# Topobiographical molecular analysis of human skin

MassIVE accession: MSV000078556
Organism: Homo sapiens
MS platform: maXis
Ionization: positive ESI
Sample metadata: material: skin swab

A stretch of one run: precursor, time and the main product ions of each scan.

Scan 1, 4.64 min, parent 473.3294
99.045 148
111.042 231
112.048 148
120.052 142
129.052 201
171.103 154
174.950 148
195.144 142
201.112 337
202.115 278
209.111 148
221.050 160
222.079 165
227.129 248
229.079 165
233.079 183
245.141 242
257.130 154
261.110 999
265.114 307
274.182 160
293.032 154
318.058 148
401.214 816
402.221 248
411.206 154
453.213 201
457.260 225

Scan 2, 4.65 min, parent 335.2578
101.057 275
105.032 521
106.036 579
149.060 999
150.060 796
151.095 304
153.056 377
169.968 391
178.075 377
195.097 333
197.012 304
202.117 333
212.099 304
221.147 290
229.070 319
239.967 290
240.108 347
243.205 333
258.119 319
287.174 347
310.108 362
314.046 290
315.189 362
316.302 362
317.213 319
325.094 362
333.162 507
333.314 478

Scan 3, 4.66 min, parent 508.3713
111.045 142
127.115 95
146.095 91
147.079 84
199.142 88
201.109 283
245.066 91
259.094 81
262.116 88
266.121 88
268.133 81
273.170 790
274.173 115
296.196 81
313.130 81
331.169 84
368.672 84
381.165 88
401.218 702
402.222 213
455.347 81
466.184 81
473.275 999
474.277 159
491.284 135
493.311 95
505.286 118
506.309 152

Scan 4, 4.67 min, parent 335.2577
104.059 230
105.041 230
139.068 241
149.060 999
150.062 944
151.066 274
153.017 253
194.096 307
195.011 241
206.110 296
209.034 220
224.140 220
257.984 230
259.113 263
263.084 241
285.112 263
289.192 230
294.088 220
295.047 253
314.984 209
317.204 230
333.201 187
333.318 220

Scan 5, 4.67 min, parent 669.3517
95.045 469
103.057 469
109.067 999
126.095 490
129.069 510
149.092 469
184.116 469
185.057 490
219.096 469
226.052 652
251.154 571
263.165 612
287.168 469
313.194 510
348.813 550
371.189 490
411.230 510
434.045 550
490.794 490
513.715 510
528.253 592
563.274 469
595.966 490
598.375 490
610.228 510
610.265 571
667.232 490
667.366 550

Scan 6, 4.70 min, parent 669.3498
95.051 430
115.059 446
117.038 415
128.061 907
143.086 599
144.093 646
149.092 461
163.101 430
169.099 692
187.118 538
194.111 599
209.130 568
235.102 415
237.160 415
287.169 876
289.168 430
329.698 461
365.141 461
437.145 430
439.122 446
489.190 553
528.248 630
529.261 446
549.232 446
609.256 646
610.255 999
631.402 430
666.392 538

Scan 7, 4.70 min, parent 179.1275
91.054 190
105.032 447
105.068 200
111.049 219
117.069 171
123.043 999
125.064 219
137.056 228
139.014 238
144.097 219
147.041 190
157.032 209
161.099 723
167.062 228
169.078 200
177.087 228

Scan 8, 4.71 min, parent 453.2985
99.045 449
116.948 530
161.096 999
170.991 530
201.023 490
205.120 550
207.133 510
209.118 734
210.107 449
217.051 795
226.196 449
237.105 652
261.113 612
262.108 550
271.084 510
281.111 612
299.091 490
310.116 469
324.172 510
334.102 530
360.178 469
418.276 449
425.750 469
430.168 449
431.176 632
433.209 449
451.268 897
451.334 449

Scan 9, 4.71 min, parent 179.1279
91.053 125
103.056 149
105.036 107
106.037 107
107.069 113
109.030 131
109.103 143
113.966 143
118.080 107
123.043 999
124.044 113
146.836 113
147.089 149
149.973 155
161.097 529
162.065 131
162.101 149
163.131 143

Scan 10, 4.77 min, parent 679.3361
115.053 80
121.100 80
133.105 84
180.009 84
182.142 99
187.107 80
199.145 84
235.113 91
244.127 88
279.102 80
280.178 91
305.097 91
314.060 80
334.233 157
337.104 519
338.109 348
338.697 95
365.137 999
366.139 435
367.143 139
383.081 91
410.203 88
441.237 80
496.316 88
502.706 95
535.786 99
556.298 84
600.981 102

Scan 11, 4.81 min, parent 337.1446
107.047 53
136.083 62
139.068 68
151.149 77
160.991 59
163.003 71
165.019 59
166.082 59
183.101 62
209.113 56
221.969 62
227.169 68
244.093 83
245.066 62
245.110 89
245.275 62
255.052 74
262.900 68
277.207 59
286.221 68
287.143 71
297.073 65
307.153 65
311.184 56
312.188 68
331.194 62
335.181 89
335.220 999

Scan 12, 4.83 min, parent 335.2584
105.033 255
119.047 234
138.043 276
141.125 234
149.060 999
150.064 840
178.990 276
182.878 213
185.108 245
203.041 276
205.197 234
225.094 266
247.109 245
255.150 276
257.107 287
260.202 266
261.111 266
262.118 266
264.127 255
266.105 223
270.132 319
277.191 223
278.158 223
285.078 255
294.157 276
299.181 223
316.178 223
333.204 744

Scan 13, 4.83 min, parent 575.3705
125.097 80
135.080 72
173.136 69
209.147 88
213.106 197
227.128 133
233.079 109
261.109 670
264.137 74
310.287 72
335.219 128
337.105 999
338.107 205
343.165 69
358.079 144
365.136 178
366.135 96
370.201 72
383.211 151
387.198 207
401.216 213
403.229 80
407.746 69
521.282 72
539.286 210
540.280 106
557.296 300
573.347 133

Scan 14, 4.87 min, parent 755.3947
105.074 436
117.075 872
119.084 472
125.057 454
129.071 691
132.063 472
133.066 436
143.087 672
145.100 745
167.086 799
173.103 617
178.997 436
183.115 836
184.122 472
195.118 472
207.044 599
211.108 527
225.123 545
227.121 491
229.115 454
253.158 545
265.142 472
363.165 454
395.176 999
428.203 436
438.272 472
567.591 581
753.290 509

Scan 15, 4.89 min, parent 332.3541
105.033 163
121.104 51
149.060 999
150.065 216
151.039 47
155.112 51
162.093 49
176.997 45
197.091 47
199.134 36
206.087 39
213.009 36
231.139 43
239.142 43
251.211 38
251.243 49
253.986 36
259.206 38
262.229 36
265.159 51
279.233 85
287.221 47
294.044 38
294.218 39
295.239 41
297.210 36
312.297 38
313.134 47

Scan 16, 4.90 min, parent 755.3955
119.087 373
129.072 573
139.075 466
141.066 506
143.090 599
153.086 333
168.092 373
195.117 746
196.127 519
202.181 333
209.135 479
253.158 999
294.157 333
313.173 639
358.215 360
374.212 439
395.183 559
434.228 373
449.255 346
455.209 852
471.247 546
479.945 360
575.243 373
602.240 346
751.346 400
752.361 453
753.286 413
753.430 373

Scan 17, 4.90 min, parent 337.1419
126.983 225
127.111 207
145.104 216
157.120 207
164.923 234
170.126 234
181.038 243
184.079 180
197.110 207
203.146 243
226.124 288
228.168 189
229.103 270
233.154 198
236.099 207
240.062 180
246.020 207
249.145 225
257.254 243
259.171 198
263.982 189
272.176 216
296.063 261
298.002 207
313.219 207
321.154 234
335.125 216
335.218 999

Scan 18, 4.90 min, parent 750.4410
104.060 200
125.001 207
129.068 284
154.079 192
157.097 307
165.071 353
169.100 215
170.106 192
195.117 330
197.099 254
200.120 215
253.161 469
289.182 277
313.182 200
316.235 200
373.201 300
395.185 238
433.223 315
493.250 207
553.267 269
554.271 323
563.237 192
572.814 200
613.282 999
614.298 645
616.305 200
638.361 200
673.307 699

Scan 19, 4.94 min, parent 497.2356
105.068 77
108.087 100
112.084 81
114.105 81
131.083 74
159.090 74
163.072 71
178.094 71
189.128 100
227.100 77
231.145 71
244.130 71
259.093 103
261.109 999
262.115 200
277.098 81
281.124 77
295.164 74
296.107 81
321.208 74
337.104 90
337.685 84
361.198 74
365.146 77
451.246 74
461.292 81
465.255 77
495.295 81

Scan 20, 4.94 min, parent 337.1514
103.058 360
105.033 377
128.059 328
134.031 409
135.118 475
143.094 426
145.114 328
150.090 426
155.107 344
157.072 328
171.168 344
177.034 426
195.067 360
199.167 442
211.091 328
227.052 393
232.098 328
249.126 344
252.120 377
283.205 459
288.132 344
295.092 360
296.135 393
309.161 344
311.055 328
319.087 409
335.181 589
335.219 999

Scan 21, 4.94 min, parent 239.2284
94.011 64
105.034 661
106.039 81
107.038 74
110.104 78
113.027 84
115.055 57
115.079 98
129.060 88
162.101 88
163.076 999
164.076 54
177.088 57
177.169 71
185.926 64
195.125 64
203.183 64
211.011 64
211.206 270
216.945 84
221.188 67
221.937 64
226.112 64
236.123 84

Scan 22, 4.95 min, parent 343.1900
91.052 37
99.047 37
99.080 46
105.034 283
106.034 35
123.042 46
129.069 37
147.082 37
163.075 999
163.113 50
164.079 108
166.094 44
167.098 44
170.108 40
181.126 39
185.095 37
185.114 40
189.065 40
199.089 51
203.125 72
229.100 40
233.190 37
237.108 37
241.111 37
267.132 55
291.197 51
300.993 37
329.236 39

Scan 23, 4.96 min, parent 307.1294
105.066 617
109.069 676
111.085 999
141.122 735
153.123 617
155.073 617
163.072 735
165.089 646
171.124 705
189.120 794
189.166 646
191.113 794
193.124 676
201.083 882
203.109 617
206.153 617
209.086 617
215.135 705
217.059 823
224.885 617
230.100 646
241.151 794
245.153 617
249.151 676
267.167 617
290.190 764
291.186 764
301.120 646

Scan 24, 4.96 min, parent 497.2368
125.059 136
169.103 136
195.845 125
211.057 119
211.130 131
221.064 165
245.088 153
247.147 182
261.109 999
262.113 221
263.168 148
268.064 131
269.159 125
287.083 199
309.185 125
319.087 131
326.126 153
326.216 125
333.169 131
336.144 125
338.101 153
384.222 131
386.146 125
409.184 125
476.761 131
481.265 153
494.170 125
494.303 193

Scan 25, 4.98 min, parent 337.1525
95.090 266
105.033 211
106.038 266
113.059 222
141.087 289
143.085 300
147.048 266
153.088 211
163.075 255
175.108 266
189.062 211
193.011 233
213.078 289
221.968 233
227.067 233
239.077 222
239.237 233
250.194 388
251.019 222
260.129 233
265.052 255
275.163 255
303.142 222
313.099 233
318.210 244
330.702 255
335.181 366
335.216 999

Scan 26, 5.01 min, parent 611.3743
106.044 741
109.065 999
118.086 741
171.105 709
177.092 838
184.076 709
189.087 709
209.127 773
219.120 709
233.084 709
245.132 709
253.160 935
289.175 709
313.182 903
323.145 773
325.162 709
334.215 709
336.236 709
343.239 709
359.171 773
365.127 741
377.888 773
400.245 709
449.187 741
455.229 741
475.308 741
571.321 741
571.896 741

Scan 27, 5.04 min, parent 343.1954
93.067 45
105.034 259
106.035 99
109.063 52
135.046 45
139.112 52
163.034 54
163.075 999
164.077 47
212.168 47
224.137 49
245.091 47
245.141 61
269.101 101
272.123 54
285.058 47
292.002 54
300.162 52
305.212 45
307.193 42
309.220 47
311.196 42
323.186 38
324.226 38
325.187 45
341.198 57

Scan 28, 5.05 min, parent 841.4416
91.054 647
93.072 588
145.102 549
169.095 745
171.126 529
178.078 490
185.135 549
187.118 607
193.102 784
219.117 627
221.133 686
222.133 705
249.123 490
279.172 999
280.189 588
403.169 666
421.204 725
455.195 607
481.222 999
515.971 509
529.125 549
541.242 666
602.252 588
628.583 568
752.235 549
781.320 666
837.384 509
839.323 686

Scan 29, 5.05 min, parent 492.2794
99.078 58
105.033 256
106.035 99
117.090 327
121.065 71
149.025 99
149.060 999
150.059 101
153.093 63
189.095 79
193.085 494
194.084 68
195.097 74
211.098 170
240.815 61
265.106 109
279.201 58
320.147 66
341.102 345
342.106 137
359.104 61
359.695 61
399.141 208
427.196 61
453.314 66
473.355 61
475.193 91
475.220 84

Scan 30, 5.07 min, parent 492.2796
105.035 272
106.036 82
117.091 512
118.093 56
123.044 51
149.025 97
149.060 999
150.064 146
163.075 227
167.116 51
193.087 529
194.087 66
207.066 84
211.096 139
237.072 66
261.109 73
265.108 131
297.193 52
339.141 51
341.104 512
342.105 73
399.140 114
437.245 52
472.711 54
475.201 71
483.091 51
489.264 67
490.240 73

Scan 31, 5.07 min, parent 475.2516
105.034 253
105.071 89
117.068 260
117.092 143
119.084 89
121.069 82
130.078 82
131.089 178
135.078 82
149.022 107
149.060 999
150.034 82
163.074 293
163.112 89
173.130 314
193.088 310
209.078 89
233.078 96
233.154 218
241.142 86
261.105 86
263.233 89
320.140 82
349.656 86
351.145 82
399.144 118
418.268 82
424.161 103

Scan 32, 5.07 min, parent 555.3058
95.049 500
109.099 410
117.070 607
143.106 446
145.103 624
150.131 464
155.110 428
163.074 624
174.133 446
211.902 464
227.199 446
231.133 428
247.135 553
249.061 482
261.113 535
302.073 446
356.133 482
369.192 428
381.278 428
427.176 428
431.287 428
447.167 446
495.215 999
496.223 553
505.305 482
537.371 446
553.220 500
553.289 624

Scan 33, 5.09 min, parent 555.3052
91.052 278
111.076 300
117.071 644
119.094 300
125.097 278
131.086 633
132.097 289
145.100 466
173.131 600
190.111 355
257.174 300
337.100 411
369.135 289
404.200 311
437.199 289
475.235 844
495.213 999
496.228 633
497.231 389
501.717 300
503.308 289
535.352 322
537.351 478
552.319 389
553.039 289
553.267 478
553.330 600
553.380 355

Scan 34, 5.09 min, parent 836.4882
105.072 414
129.072 454
131.087 434
157.105 353
187.111 383
193.098 363
195.116 504
197.135 282
199.110 434
248.098 303
279.176 999
339.194 343
357.211 363
399.218 343
459.235 434
519.270 353
520.273 605
541.239 525
579.278 545
639.301 444
640.297 555
661.287 303
699.313 888
700.344 404
759.341 807
760.355 605
761.338 303
819.502 293

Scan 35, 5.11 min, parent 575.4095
97.102 110
117.067 77
125.098 122
143.105 72
217.085 72
227.128 716
228.133 93
245.138 206
261.109 502
262.118 84
337.103 999
338.107 176
365.134 228
366.139 110
369.228 490
370.233 94
387.236 886
388.241 375
397.224 135
399.236 142
415.232 552
416.237 89
537.337 75
539.321 476
540.326 281
557.330 615
558.334 322
559.336 115

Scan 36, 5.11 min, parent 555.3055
91.057 511
96.093 261
105.031 434
109.074 272
117.070 999
119.086 423
121.062 272
126.100 272
131.086 858
151.073 261
167.103 348
173.131 500
198.027 282
199.091 282
227.125 413
243.032 293
244.084 315
245.135 326
249.186 413
321.108 445
332.182 282
338.105 304
375.184 358
487.145 272
495.223 467
496.215 434
535.323 348
553.300 369

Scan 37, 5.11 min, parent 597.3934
117.079 153
137.100 127
149.129 140
151.114 172
163.006 134
171.103 153
186.032 153
195.075 134
205.112 134
209.072 159
211.075 127
229.070 127
233.181 159
241.160 140
243.091 140
287.103 127
292.192 127
301.141 134
339.217 146
393.258 172
397.235 153
473.180 146
543.300 216
543.332 134
578.366 146
582.322 235
594.353 248
595.338 999

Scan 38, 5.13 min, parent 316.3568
105.034 221
131.085 94
137.096 44
149.059 999
150.064 266
153.027 37
159.078 40
165.168 40
167.108 52
177.093 180
203.121 40
209.158 40
211.086 37
219.138 40
225.180 39
232.022 37
265.214 44
269.091 37
279.232 94
280.238 51
282.275 71
294.058 37
295.170 40
297.131 42
297.189 39
301.099 42
309.167 45
313.092 40

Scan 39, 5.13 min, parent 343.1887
104.980 65
105.033 335
105.072 70
106.037 60
121.104 57
124.027 70
134.111 60
139.108 54
143.004 49
155.085 65
163.075 999
164.078 234
181.123 52
189.113 57
191.036 54
196.151 49
209.118 49
223.138 93
269.110 62
273.187 65
277.211 62
285.844 57
293.216 62
301.175 57
303.010 65
307.872 54
328.194 62
341.268 54

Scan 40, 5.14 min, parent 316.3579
105.034 189
106.087 79
147.118 39
149.059 999
150.062 103
151.067 36
153.128 35
261.222 39
262.169 31
279.228 98
280.236 73
282.273 37
300.290 99
301.294 41

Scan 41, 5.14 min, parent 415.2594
107.085 58
115.055 56
117.071 122
118.978 64
119.086 999
120.087 102
135.081 226
136.078 69
158.073 53
161.059 53
227.061 79
227.129 53
231.148 58
235.007 53
250.109 56
281.127 74
283.175 56
292.162 64
295.150 53
311.156 53
341.190 94
343.143 71
369.190 69
374.148 64
380.238 64
388.204 61
401.224 58
413.293 74

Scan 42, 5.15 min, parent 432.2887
91.053 95
99.051 58
103.036 51
105.065 93
107.088 215
111.047 55
119.086 999
120.088 151
121.106 64
129.055 49
133.063 211
135.082 215
136.081 75
147.064 87
219.138 55
279.113 51
281.137 244
282.137 75
295.118 53
309.123 55
327.168 55
329.221 51
391.211 51
397.179 51
399.259 55
415.210 449
415.278 51
416.216 89

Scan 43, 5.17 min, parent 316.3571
95.090 52
105.033 181
105.895 54
106.087 52
113.105 47
114.097 43
138.136 50
141.080 45
147.108 43
149.060 999
149.095 54
150.062 86
151.065 60
153.126 50
169.122 50
177.174 47
187.145 45
209.155 50
214.093 50
251.189 47
261.212 78
277.264 56
279.233 162
280.232 88
289.091 58
296.223 52
298.188 52
298.308 43

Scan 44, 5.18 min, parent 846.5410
107.084 37
119.085 463
120.086 40
133.066 36
135.081 169
136.082 31
147.079 36
227.131 35
281.139 70
295.119 53
303.123 33
415.210 999
416.216 185
417.218 50
431.241 33
432.236 198
433.241 63
437.194 483
438.197 46
842.358 36
843.344 62
844.360 40

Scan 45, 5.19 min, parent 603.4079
97.099 75
107.086 74
125.096 181
135.080 39
153.089 50
171.099 85
189.113 41
227.128 529
228.133 163
245.136 66
261.107 49
363.190 34
365.134 180
366.142 61
379.205 49
397.222 529
398.225 126
415.233 999
416.236 248
417.234 91
549.308 84
550.305 39
567.317 516
568.322 173
569.316 34
585.327 446
586.326 135
587.336 37

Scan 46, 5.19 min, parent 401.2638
97.086 306
101.061 306
109.030 338
127.077 371
143.073 322
156.107 403
163.075 371
169.021 484
171.137 451
172.108 306
175.053 435
193.124 403
201.112 806
223.165 338
227.130 999
242.072 419
252.110 467
264.078 306
306.165 435
313.141 322
321.136 306
321.250 387
322.149 387
369.219 644
377.703 467
399.219 338
399.251 371
399.309 435

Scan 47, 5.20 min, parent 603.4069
97.104 91
125.096 135
126.097 47
153.090 47
171.103 46
227.127 589
228.129 76
245.135 38
261.110 126
365.136 299
366.136 128
367.155 46
379.207 55
397.221 518
398.224 147
399.228 41
415.232 999
416.237 262
417.239 54
430.263 57
549.311 97
550.310 53
567.316 432
568.319 108
585.325 526
586.330 88
588.338 36
601.335 51

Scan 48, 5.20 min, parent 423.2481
133.116 999
145.104 768
156.099 960
166.123 730
173.143 730
201.085 730
207.030 807
207.130 730
220.996 730
227.142 845
233.077 768
233.147 883
261.108 768
262.085 807
266.105 807
282.082 845
284.716 883
302.993 883
314.159 807
317.994 768
352.226 999
359.171 768
365.138 845
369.207 999
399.155 922
408.352 960
421.184 960
421.257 845

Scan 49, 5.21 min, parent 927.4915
157.102 958
162.100 698
166.080 547
169.100 876
181.102 479
205.104 397
209.132 533
233.117 451
281.164 410
300.165 438
305.188 725
321.931 506
447.216 739
448.225 547
497.420 479
507.240 397
511.335 752
627.274 492
628.278 465
657.980 438
678.992 547
687.294 424
791.986 479
867.362 424
923.011 999
924.017 821
924.425 424
925.398 451

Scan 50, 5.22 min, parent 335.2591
105.031 555
113.097 305
119.089 263
122.998 347
140.863 374
141.089 319
145.107 305
149.060 999
150.062 749
181.131 319
183.034 263
187.110 333
188.983 291
193.155 333
197.160 361
221.955 277
227.106 277
229.091 347
251.199 277
271.133 277
275.201 291
294.184 333
302.197 291
311.188 333
317.158 388
317.218 333
320.257 291
333.159 305

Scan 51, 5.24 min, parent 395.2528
101.060 45
105.033 224
111.043 40
123.046 37
129.054 34
177.091 999
178.094 106
195.102 42
201.112 125
202.120 47
273.169 125
274.173 70
357.203 33
377.199 46
379.208 35
